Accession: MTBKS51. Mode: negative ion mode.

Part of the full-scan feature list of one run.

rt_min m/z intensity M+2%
15.16 433.329 1.0e1 -
15.17 216.855 2.9e1 -
15.17 495.107 1.2e1 -
15.18 467.333 2.0e1 -
15.18 135.897 1.5e1 -
15.18 306.750 1.3e1 -
15.19 711.498 1.9e1 -
15.19 183.857 1.1e1 -
15.20 174.832 2.7e1 -
15.20 101.929 2.2e1 -
15.20 136.887 4.4e1 -
15.21 697.494 3.8e1 -
15.21 902.649 2.6e1 -
15.21 123.899 1.0e1 -
15.22 485.276 4.7e1 -
15.22 888.694 3.4e1 -
15.22 125.928 3.2e1 -
15.22 325.182 3.1e1 -
15.22 1050.805 1.4e1 -
15.22 926.238 1.2e1 -
15.23 901.661 5.1e1 -
15.23 396.262 3.6e1 -
15.23 451.339 3.3e1 -
15.23 102.932 1.4e1 -
15.24 293.180 3.2e1 -
15.25 199.797 2.0e1 -
15.26 888.677 4.2e1 -
15.26 903.671 2.7e1 -
15.26 467.309 2.5e1 -
15.26 713.508 1.8e1 -
15.26 272.777 7.6e0 -
15.26 493.135 7.1e0 -
15.26 406.270 4.1e1 -
15.26 159.868 1.1e1 -
15.27 161.866 1.4e1 -
15.28 494.104 3.4e1 -
15.28 308.744 2.3e1 -
15.28 439.246 2.1e1 -
15.28 144.926 1.4e1 -
15.29 492.107 3.0e1 -
15.29 180.858 9.1e0 -
15.30 572.419 1.9e1 -
15.30 123.903 9.6e0 -
15.31 218.817 1.4e1 -
15.31 118.898 1.1e1 -
15.31 495.317 2.3e1 -
15.31 599.412 1.3e1 -
15.31 290.777 1.1e1 -
15.32 144.922 2.1e1 -
15.33 168.835 4.6e1 -
15.33 925.225 3.3e1 -
15.33 670.495 1.9e1 -
15.34 701.519 1.2e1 -
15.35 114.932 3.2e1 -
15.35 481.323 2.8e1 -
15.35 480.377 1.9e1 -
15.35 715.499 1.2e1 -
15.35 184.862 1.2e1 -
15.36 915.666 2.7e1 -
15.36 466.336 1.2e1 -
15.37 425.257 2.7e1 -
15.37 495.092 1.5e1 -
15.37 642.422 8.6e0 -
15.37 101.930 2.8e1 -
15.37 219.841 1.5e1 -
15.37 1001.250 1.5e1 -
15.38 888.677 4.1e1 -
15.38 395.250 3.9e1 -
15.38 572.429 2.8e1 -
15.38 367.228 2.7e1 -
15.38 713.176 2.5e1 -
15.38 310.744 1.9e1 -
15.38 1050.810 1.6e1 -
15.38 839.373 1.5e1 -
15.38 496.334 1.1e1 -
15.39 485.273 5.0e1 -
15.39 306.746 1.7e1 -
15.39 407.257 1.3e1 -
15.40 479.367 5.6e1 -
15.41 395.262 4.4e1 -
15.41 406.271 3.7e1 -
15.41 697.485 3.6e1 -
15.41 208.821 3.6e1 -
15.41 699.504 2.0e1 -
15.41 155.870 1.0e1 -
15.42 553.420 7.1e0 -
15.42 162.839 3.2e1 -
15.42 164.837 1.7e1 -
15.43 136.888 4.5e1 -
15.43 125.928 3.1e1 -
15.43 480.367 1.9e1 -
15.44 481.329 3.2e1 -
15.44 339.196 9.1e0 -
15.45 451.334 3.6e1 -
15.45 118.925 2.1e1 -
15.46 485.282 4.7e1 -
15.46 195.811 3.4e1 -
15.46 727.470 1.6e1 -
15.47 118.898 1.5e1 -
15.48 925.209 2.7e1 -
15.49 681.509 2.0e1 -
15.49 927.216 9.4e0 -
15.50 684.499 3.4e1 -
15.51 168.835 3.5e1 -
15.51 172.827 3.0e1 -
15.52 904.675 2.9e1 -
15.53 805.612 1.6e1 -
15.53 321.218 1.8e1 -
15.54 902.664 5.6e1 -
15.54 467.305 2.5e1 -
15.54 437.348 2.4e1 -
15.54 174.824 2.0e1 -
15.54 219.843 2.0e1 -
15.54 569.377 1.6e1 -
15.54 991.716 1.0e1 -
15.55 208.822 2.6e1 -
15.55 845.603 1.9e1 -
15.55 668.519 1.9e1 -
15.56 492.099 5.4e1 -
15.56 915.694 2.6e1 -
15.56 629.444 2.1e1 -
15.56 249.144 1.3e1 -
15.57 697.491 3.9e1 -
15.57 113.926 2.8e1 -
15.57 210.820 1.8e1 -
15.58 719.559 9.1e0 -
15.58 888.686 5.6e1 -
15.58 101.931 2.9e1 -
15.58 1049.767 2.4e1 -
15.58 325.182 2.1e1 -
15.58 831.630 2.0e1 -
15.60 903.676 5.6e1 -
15.60 102.933 1.3e1 -
15.61 113.928 2.3e1 -
15.61 655.473 1.6e1 -
15.61 123.902 1.5e1 -
15.61 132.868 1.1e1 -
15.62 481.326 3.2e1 -
15.62 216.847 2.7e1 -
15.63 485.290 4.9e1 -
15.63 136.888 4.3e1 -
15.63 467.315 3.8e1 -
15.63 293.173 3.6e1 -
15.63 199.801 2.5e1 -
15.63 306.746 2.2e1 -
15.64 713.164 2.2e1 -
15.65 406.270 3.9e1 -
15.65 144.923 2.4e1 -
15.65 714.184 1.5e1 -
15.66 195.810 4.8e1 -
15.66 697.474 3.9e1 -
15.66 208.822 2.7e1 -
15.67 172.827 2.8e1 -
15.67 321.215 1.6e1 -
15.69 453.324 2.0e1 -
15.69 493.347 1.0e1 -
15.69 888.676 4.6e1 -
15.69 170.834 3.0e1 -
15.69 452.329 1.9e1 -
15.70 481.324 4.9e1 -
15.70 509.327 1.3e1 -
15.70 310.740 1.3e1 -
15.70 790.521 9.1e0 -
15.71 657.413 2.5e1 -
15.71 155.866 1.2e1 -
15.71 885.679 1.0e1 -
15.72 164.839 2.6e1 -
15.72 135.898 1.5e1 -
15.73 195.807 5.2e1 -
15.73 406.270 3.7e1 -
15.73 437.330 2.7e1 -
15.73 325.181 1.9e1 -
15.73 456.123 1.2e1 -
15.74 697.484 3.6e1 -
15.74 118.923 2.1e1 -
15.75 101.929 3.9e1 -
15.75 495.099 2.3e1 -
15.75 168.835 1.7e1 -
15.75 627.436 3.7e1 -
15.75 495.323 3.5e1 -
15.75 667.505 3.3e1 -
15.75 164.834 2.3e1 -
15.75 127.870 1.3e1 -
15.75 833.633 1.2e1 -
15.76 925.235 3.1e1 -
15.76 806.570 1.1e1 -
15.77 496.096 4.4e1 -
15.77 929.644 1.4e1 -
15.78 509.326 4.2e1 -
15.78 325.173 2.4e1 -
15.78 221.849 1.8e1 -
15.78 531.112 1.2e1 -
15.79 219.841 3.9e1 -
15.79 697.475 3.0e1 -
15.79 172.830 3.0e1 -
15.79 113.924 2.4e1 -
15.79 453.330 2.4e1 -
15.79 915.689 2.3e1 -
15.79 452.336 2.2e1 -
15.79 433.332 1.7e1 -
